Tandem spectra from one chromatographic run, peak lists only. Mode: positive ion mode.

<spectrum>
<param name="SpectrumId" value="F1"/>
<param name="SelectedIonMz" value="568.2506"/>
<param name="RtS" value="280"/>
<mz>277.1802 351.2137 249.1855 455.8709 383.2463 295.1952 208.1303 349.0986 529.0112 196.0346</mz>
<i>100 78 24 19 18 17 15 14 13 13</i>
</spectrum>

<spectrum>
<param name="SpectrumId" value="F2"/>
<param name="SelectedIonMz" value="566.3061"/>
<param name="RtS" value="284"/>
<mz>184.0733 277.1804 137.0586 351.2134 319.1919 407.7968 375.0301 402.8646 442.7685 218.0387</mz>
<i>100 34 23 22 13 13 12 12 12 12</i>
</spectrum>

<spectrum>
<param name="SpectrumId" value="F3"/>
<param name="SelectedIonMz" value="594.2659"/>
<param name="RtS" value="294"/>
<mz>303.1964 377.2338 390.2228 304.2008 285.1857 409.2522 465.8857 378.2376 420.1998 179.1369</mz>
<i>100 35 26 25 22 20 17 15 15 14</i>
</spectrum>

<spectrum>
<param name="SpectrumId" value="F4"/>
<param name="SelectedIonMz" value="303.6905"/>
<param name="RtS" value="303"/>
<mz>184.0732 104.1052 124.9976 185.0807 123.0781 262.9306 180.1544 119.0861 117.0684 136.0612</mz>
<i>100 38 29 21 19 17 16 14 13 13</i>
</spectrum>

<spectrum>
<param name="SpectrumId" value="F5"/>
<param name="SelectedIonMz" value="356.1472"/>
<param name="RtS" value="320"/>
<mz>275.1234 228.0582 156.0380 147.0294 158.9954 313.1502 98.9748 293.0542 194.1001 191.0372</mz>
<i>100 53 47 44 37 32 28 26 25 24</i>
</spectrum>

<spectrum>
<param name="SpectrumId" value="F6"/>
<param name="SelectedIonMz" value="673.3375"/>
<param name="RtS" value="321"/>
<mz>215.1803 257.1899 239.1807 275.2041 213.1604 183.1197 187.1541 493.2756 229.1929 159.1136</mz>
<i>100 82 58 55 48 44 37 36 36 32</i>
</spectrum>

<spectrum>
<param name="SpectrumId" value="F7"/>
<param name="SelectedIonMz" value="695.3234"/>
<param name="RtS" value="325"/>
<mz>695.3260 161.1358 295.1064 201.9524 357.1691 137.0520 358.1702 491.0489 502.0287 145.0472</mz>
<i>100 12 12 11 11 10 10 10 10 10</i>
</spectrum>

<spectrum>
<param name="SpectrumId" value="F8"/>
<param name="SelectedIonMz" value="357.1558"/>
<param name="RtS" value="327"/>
<mz>156.0358 276.1306 293.0566 228.0580 315.1634 357.1552 237.0617 131.0018 158.9963 195.1029</mz>
<i>100 91 51 51 38 38 36 32 28 24</i>
</spectrum>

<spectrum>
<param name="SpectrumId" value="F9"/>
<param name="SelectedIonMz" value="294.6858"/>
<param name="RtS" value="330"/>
<mz>184.0738 179.1432 185.0750 124.9986 123.0788 117.9952 136.0056 247.2029 133.1016 224.1166</mz>
<i>100 41 28 22 16 15 13 13 12 11</i>
</spectrum>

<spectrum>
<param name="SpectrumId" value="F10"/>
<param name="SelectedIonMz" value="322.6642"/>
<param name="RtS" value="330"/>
<mz>162.9470 179.1432 104.1069 295.1508 293.2130 136.9322 216.9822 258.1254 265.0852 266.1061</mz>
<i>100 85 75 61 59 55 52 42 39 37</i>
</spectrum>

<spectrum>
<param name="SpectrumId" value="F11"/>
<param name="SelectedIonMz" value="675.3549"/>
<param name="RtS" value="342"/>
<mz>675.3547 589.1985 261.2254 178.1711 408.1866 463.2513 165.0623 347.1332 549.2470 533.2870</mz>
<i>100 25 22 22 22 21 19 19 19 19</i>
</spectrum>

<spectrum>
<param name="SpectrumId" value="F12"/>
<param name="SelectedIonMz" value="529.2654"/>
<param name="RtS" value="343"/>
<mz>285.2442 275.1230 47.0026 367.3881 359.9987 424.8543 179.0407 212.2053 95.0842 229.2141</mz>
<i>100 71 47 43 41 40 39 39 38 38</i>
</spectrum>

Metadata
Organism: Acropora yongei
Acquired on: maXis
Preparation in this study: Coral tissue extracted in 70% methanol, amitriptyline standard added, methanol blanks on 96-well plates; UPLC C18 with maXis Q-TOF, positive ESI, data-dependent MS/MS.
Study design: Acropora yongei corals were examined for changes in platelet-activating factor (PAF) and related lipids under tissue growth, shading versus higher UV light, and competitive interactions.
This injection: method: C18 UPLC, positive ESI, maXis Q-TOF; extract: 70% methanol; material: coral tissue extract
Title: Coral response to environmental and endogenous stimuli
